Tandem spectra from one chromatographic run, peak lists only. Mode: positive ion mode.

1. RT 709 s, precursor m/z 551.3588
over 15%	551.3523 508.5430 509.5473 481.2624
up to 15%	549.3392 492.5460 548.5859 401.9369 226.9417 189.1467 510.5509 215.0968 362.1849 282.2870 349.1685 528.1204 317.9249 469.2037 518.3463 124.1258 282.3097 465.2479

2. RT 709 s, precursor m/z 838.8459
over 15%	226.9509 173.0786 634.8776 566.8891 430.9126 537.9156 771.4892 362.9238
up to 15%	702.8746 770.8535 703.8784 294.9374 227.9541 563.4718 674.2396 337.1390 670.4311 673.8762 158.9888 132.9884 184.8873 547.5328

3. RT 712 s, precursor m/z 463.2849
over 15%	463.2791 158.9644 393.2083
up to 15%	226.9540 362.9159 461.2147 394.2172 460.2482 189.0888 261.1307 397.2023 337.1596 397.9840 319.1323 461.2737 227.9541 447.8971 171.0566 365.8374 201.0486 352.7922 433.3011

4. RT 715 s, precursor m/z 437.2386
over 15%	437.2341 435.2118
up to 15%	434.2971 374.2592 367.1930 369.8521 259.1207 287.1454 165.0066 197.9783 90.9739 320.8636 421.2384 185.8974 321.8572 422.2970 435.0750 211.0666 435.2621

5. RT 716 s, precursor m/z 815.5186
over 15%	815.5107 226.9532 362.9275
up to 15%	812.4398 813.5516 498.9146 388.8469 311.1820 443.2999 175.1327 737.5151 319.2560 99.0441 197.9755 511.8356 515.9096 520.0179 265.9636 813.8695 347.2583 652.8543 744.5148

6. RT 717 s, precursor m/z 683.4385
over 15%	683.4327
up to 15%	681.4279 614.3475 321.8788 263.9811 680.5060 432.9234 511.1833 529.4599 424.2627 175.1174 362.9343 320.8513 495.5641 226.9524 601.2533 607.4040 651.9346 178.0902 297.2698 547.8526 613.3426

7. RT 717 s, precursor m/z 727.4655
over 15%	727.4568 685.4384
up to 15%	687.4460 226.9538 725.4011 686.4428 723.4280 265.9800 725.6494 430.9066 725.2401 589.3958 119.0866 657.4446 725.5118 312.2574 311.2208 642.3707 107.9634 658.3614 172.9644 191.1770

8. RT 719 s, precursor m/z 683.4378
over 15%	683.4313
up to 15%	226.9559 681.4391 331.1682 412.9999 496.2783 483.2807 681.5992 320.8606 344.9300 173.1478 635.8707 613.3380 257.1355 597.1622 275.0505 474.2880 612.9254 521.6002 258.1449 513.1521 619.4318

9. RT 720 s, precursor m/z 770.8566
over 15%	226.9509 430.9146 158.9659 566.8927 498.9028 362.9273 634.8725
up to 15%	227.9601 323.2232 569.8810 294.9442 343.2245 768.5226 756.8890 482.7997 260.8702 209.1025 251.1171 265.9616 364.9395 430.9812 767.5194

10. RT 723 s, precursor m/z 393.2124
over 15%	393.2112
up to 15%	158.9652 226.9541 156.9698 228.2667 259.0508 294.8322 325.1548 325.0507 153.0671 323.1732

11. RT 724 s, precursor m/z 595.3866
over 15%	595.3801 526.2843 294.9416
up to 15%	493.5619 226.9509 362.9265 592.3755 592.4240 156.0781 525.2888 158.9653 296.3260 509.5464 268.2979 592.6001 456.8296 561.8175 585.3823 141.1611 340.3503 593.3656 550.5510

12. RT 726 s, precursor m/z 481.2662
over 15%	481.2647
up to 15%	441.2972 443.3204 321.1230 137.1353 156.0785 199.0978 358.0679 277.9665 479.2560 478.7809 310.3513 343.0183 436.2560 107.9698 227.9542 258.2892 479.2040 243.9468 478.1670 478.2671 240.2662

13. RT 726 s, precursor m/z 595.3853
over 15%	595.3815 226.9506 525.2885
up to 15%	526.2922 592.3753 367.2283 270.3159 267.1829 593.3546 388.8459 171.9037 529.8137 593.6548 525.3521 492.5510 495.5830 218.9227 527.3041 592.6525 270.2804 362.9286 340.3585

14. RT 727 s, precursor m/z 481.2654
over 15%	481.2646
up to 15%	441.3033 413.2608 479.3898 395.1479 464.5166 436.2825 254.3041 226.9555 258.2645 396.9778 263.2781 301.9255 187.0563 281.0553 421.0246 213.2421 442.3064 209.0370 315.1603 395.4407 398.1484

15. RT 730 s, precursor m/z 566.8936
over 15%	226.9528 362.9262 158.9637 430.9155 294.9419
up to 15%	522.5829 565.3369 510.5553 520.5734 498.9008 309.1993 564.6017 564.8524 431.9154 466.1799 530.5110 565.2040 453.2165 530.8319 185.0741 228.9597 124.9165

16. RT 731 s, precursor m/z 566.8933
over 15%	226.9514 362.9270 158.9660 430.9167 294.9419 282.3144 498.9051
up to 15%	431.9076 533.7991 565.3276 381.1578 269.3123 508.5569 265.9623 326.6506 156.9903 301.1374 310.3172 325.0806 282.2921 370.2409 256.2278

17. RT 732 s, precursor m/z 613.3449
over 15%	613.3427 611.3502 610.6871 611.4391
up to 15%	265.9666 565.5653 185.8984 155.0414 455.6526 325.0591 253.1817 491.3138 611.6662 192.0100 226.9512 362.9305 339.0427 356.0690 564.6027 272.9729 576.3869 578.3954

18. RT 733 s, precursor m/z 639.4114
over 15%	639.4105 226.9523
up to 15%	569.3157 158.9642 570.3121 571.3160 437.1434 637.5231 362.3085 108.0813 227.9551 363.9299 430.9214 637.3849 401.9359 636.9370 294.9462 320.1833 635.8085 253.8791 379.3224 295.9861

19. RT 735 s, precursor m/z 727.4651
over 15%	727.4623 685.4330
up to 15%	686.4447 723.4147 389.2311 688.5737 420.9218 657.3604 611.0858 285.2410 362.9356 158.9651 315.1986 277.1844 437.2259 320.8513 458.8353 254.8709 287.1601 725.3568 725.6969 242.9877

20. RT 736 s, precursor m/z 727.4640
over 15%	727.4537 686.4363 657.3647 226.9490 362.9339
up to 15%	685.4268 320.8581 522.5806 445.2672 592.8273 122.0937 473.3210 311.2978 319.2381 588.1589 106.9832 149.0308 449.2110 552.5156 456.8358 725.3396 252.8699

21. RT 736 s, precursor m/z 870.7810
over 15%	226.9496 430.9112 158.9655 362.9208 702.8498
up to 15%	838.8163 634.8825 566.8959 196.0034 498.8958 557.7159 197.9727 587.4850 867.1658 314.8227 427.1203 245.1038 256.9563 277.0804 567.8989 592.3753 594.9211

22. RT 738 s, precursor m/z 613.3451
over 15%	613.3363 521.2272 315.0570 577.2869 611.3370 481.2481
up to 15%	609.6589 333.0735 282.3298 562.2481 152.1544 120.9900 307.9880 539.4200 611.3803 191.1409 490.3183 536.5672 345.1065 362.9315 520.5894 609.8579

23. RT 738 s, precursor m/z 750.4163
over 15%	709.3790 711.3763 710.3787 712.3829 746.8394
up to 15%	747.8416 683.4294 226.9516 713.3815 693.3459 748.8568 105.0059 694.3436 592.3846 686.9467 252.9045 679.4971 469.3714 218.9218 466.5292 471.3396 600.5944

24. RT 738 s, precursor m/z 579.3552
over 15%	536.5716 579.3478 537.5781 226.9482 576.6044 265.9633 492.5462 254.2881 315.0468
up to 15%	282.3115 304.9673 158.9625 538.5871 577.4807 543.3052 576.3873 142.1630 522.5984 577.1716 441.2950 123.1339 412.9382

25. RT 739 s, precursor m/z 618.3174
over 15%	315.0569 521.2212 577.2875 333.0649 578.2899 317.0561 579.2853 523.2241 522.2257 316.0598 335.0666
up to 15%	580.2823 318.0571 525.2203 299.0234 191.1432 524.2193 287.1160 226.9534 277.0030 538.5897 334.0695

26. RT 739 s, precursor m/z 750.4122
over 15%	709.3790 711.3793 710.3825 712.3866
up to 15%	226.9502 694.3458 430.9118 746.8432 693.3499 158.9658 747.8527

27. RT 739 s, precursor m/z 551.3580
over 15%	551.3558 481.2709 226.9533
up to 15%	255.2845 129.9939 466.5421 285.2939 508.5643 270.2787 94.0637 418.8609 467.1976 327.1981 200.0929 260.9858 401.9281 416.9714 451.2219 508.9362 492.5432 548.5399 215.0993

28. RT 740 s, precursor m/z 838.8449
over 15%	226.9514 430.9115 566.8885 702.8610 362.9259 498.8974 158.9622 294.9406 634.8715 838.8334
up to 15%	770.8665 772.4786 771.4966 567.8813 173.0750 469.9279 703.8557 635.8752 319.2224 499.9032 566.9633 566.3454

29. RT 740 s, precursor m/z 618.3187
over 15%	315.0558 521.2213 577.2833 333.0665 317.0566 522.2271 579.2789 523.2179 580.2800 615.3437 226.9500 578.2854 524.2216 316.0614
up to 15%	334.0670 618.3135 265.9634 562.2490 335.0671 336.0739 298.9429 160.0237

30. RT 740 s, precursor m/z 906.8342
over 15%	226.9519 430.9143 904.5620 362.9261 770.8440 498.9013 634.8680 294.9436 702.8622 903.5825 453.4752
up to 15%	452.4822 838.8273 202.0850 771.8367 704.8572 537.9033 469.9236 572.9194 841.7275 292.8832 872.8540

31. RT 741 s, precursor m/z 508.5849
over 15%	441.2938 226.9516 371.1747 144.0678 506.5576 334.2314 439.2550 127.0403 254.2865 285.3067 215.1222 506.2650 204.1926 271.3235 437.2347 256.3026 158.9655 214.1250 256.2578 215.0872 316.1836 282.3113

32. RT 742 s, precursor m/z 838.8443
over 15%	226.9508 566.8871 158.9626 430.9118 702.8622 634.8809 362.9286 498.9065 772.4792 585.4491 773.4927 568.8876
up to 15%	567.8801 608.8796 838.8342 362.9787 339.0913 537.9157 722.4734 257.9649 703.8686 439.2686

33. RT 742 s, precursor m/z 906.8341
over 15%	226.9507 903.5632 362.9283 634.8690 702.8685 904.5625
up to 15%	498.8966 430.9152 294.9346 158.9658 265.9604 452.4775 566.8864 770.8542 177.1004 382.9287 227.9623 349.8883 366.8986 495.5761 760.5205 494.5652

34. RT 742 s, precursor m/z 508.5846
over 15%	508.5802
up to 15%	226.9536 437.2355 474.2732 268.9608 492.9081 254.2823 471.0955 441.2564 460.2359 492.5655 273.0858 284.2961 439.2456 487.4706 359.2119 438.2281 161.0801 312.8653 363.9197 506.4221 286.3090

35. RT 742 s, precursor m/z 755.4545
over 15%	711.3798 712.3801 710.3808 713.3823
up to 15%	695.3414 755.4551 226.9512 696.3446 709.3777 655.3217 362.9284 694.3391

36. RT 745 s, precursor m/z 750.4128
over 15%	709.3827 710.3849 711.3809 712.3843
up to 15%	693.3488

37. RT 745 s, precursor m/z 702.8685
over 15%	226.9520 430.9156 345.1611 158.9657 289.0988 362.9276 498.9046 401.2239 361.1365 305.0777
up to 15%	566.8936 362.1477 700.3916 292.0198 251.1266 149.1187 147.1167 290.0983 670.9352 66.9970 162.1383 226.9216

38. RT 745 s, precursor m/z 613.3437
over 15%	613.3394 226.9517 536.5858
up to 15%	610.6570 611.3196 610.6944 610.4203 282.2833 419.1220 609.6696 158.9619 283.3141 581.8447 282.3217 283.2505 135.0063 245.1107 611.4240 129.9872 509.5429 552.3486 310.3161

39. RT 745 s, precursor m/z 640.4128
over 15%	640.4083 158.9614 108.0797 362.3018 226.9521
up to 15%	638.3577 614.9180 569.3105 265.9562 262.1415 519.3067 169.0788 294.9551 541.2168 294.9175 122.1006 149.1041 317.1584 469.9422 508.9232 339.2943 436.9543

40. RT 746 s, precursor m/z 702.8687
over 15%	430.9143 226.9533 362.9273 158.9641 345.1630 289.0984 305.0754 498.8999 404.1476 566.8927 401.2286
up to 15%	431.9206 147.1168 567.8810 290.1012 402.2224 197.9778 346.1634 699.4122 265.9712 363.9283 306.1099

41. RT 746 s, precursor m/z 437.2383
over 15%	437.2359
up to 15%	434.3031 435.2088 165.0150 233.0672 257.0117 301.1738 406.2099 315.1703 317.2122 158.9638 250.2384 371.1715 243.1148 252.8742 409.2521 373.1796 259.0802 321.8690 184.8898

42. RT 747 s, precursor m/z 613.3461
over 15%	613.3389 610.6577
up to 15%	226.9510 362.9355 610.4166 428.4106 311.2979 446.8076 509.5665 255.2344 298.8239 426.4685 301.1749 355.2532 208.9505 411.9622 476.2764 526.2679 610.4609 610.8642 611.2634 497.3842

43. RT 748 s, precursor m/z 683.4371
over 15%	683.4317
up to 15%	613.3412 681.5449 226.9483 597.3192 351.3178 681.4890 90.9762 495.3311 445.9497 129.9878 331.1907 447.9035 681.4257 609.3893 147.1207 270.9801 521.5960 483.3824 613.2916 614.5441 653.9908

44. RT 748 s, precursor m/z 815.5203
over 15%	815.5102
up to 15%	226.9553 362.9271 472.9248 793.5777 363.9295 425.7617 77.9832 205.0847 620.4045 372.1652 380.1398 458.8478 611.9418 235.1409 446.8959 158.9613 498.8899 778.7065 812.7206 623.2781 567.7603

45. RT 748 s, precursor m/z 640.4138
over 15%	640.4100 226.9509 108.0808 265.9627 362.9445 92.9803 255.3011 366.0588 301.1764 569.3106 570.3160 437.1693 508.9421 638.3922 333.9564 375.2007 377.9273 504.2162 262.1356 311.3016 402.9512 638.3387

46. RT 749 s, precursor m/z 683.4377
over 15%	683.4326 226.9526
up to 15%	122.0939 382.1356 209.0360 613.3400 681.4229 184.8894 327.0724 181.0987 147.1153 164.0418 352.2797 430.9299 453.3124 666.5286 362.9353 440.2047 151.1327 265.9670 625.8574 90.9796

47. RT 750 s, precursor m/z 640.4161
over 15%	640.4086 226.9519 569.3219 108.0806 149.1379 430.9039 158.9782 109.0747 364.9414 553.6348 295.9742 591.2961 637.3853 362.2975 504.9164 419.2680 636.3971 363.9359 482.2919 287.1489 362.9342 573.3728

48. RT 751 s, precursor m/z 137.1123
over 15%	121.0919 137.1126 120.0831 107.0733 106.0713 122.0817 94.0625 95.0669 56.9380 121.0394

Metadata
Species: Cyanobacteria
MS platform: maXis
Preparation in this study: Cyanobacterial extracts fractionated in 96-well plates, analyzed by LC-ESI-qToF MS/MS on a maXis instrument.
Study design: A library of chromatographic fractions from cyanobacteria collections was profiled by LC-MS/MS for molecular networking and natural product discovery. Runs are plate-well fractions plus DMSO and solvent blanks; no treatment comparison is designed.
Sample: method: LC-ESI-qToF MS/MS, maXis
Project: Cyanobacteria
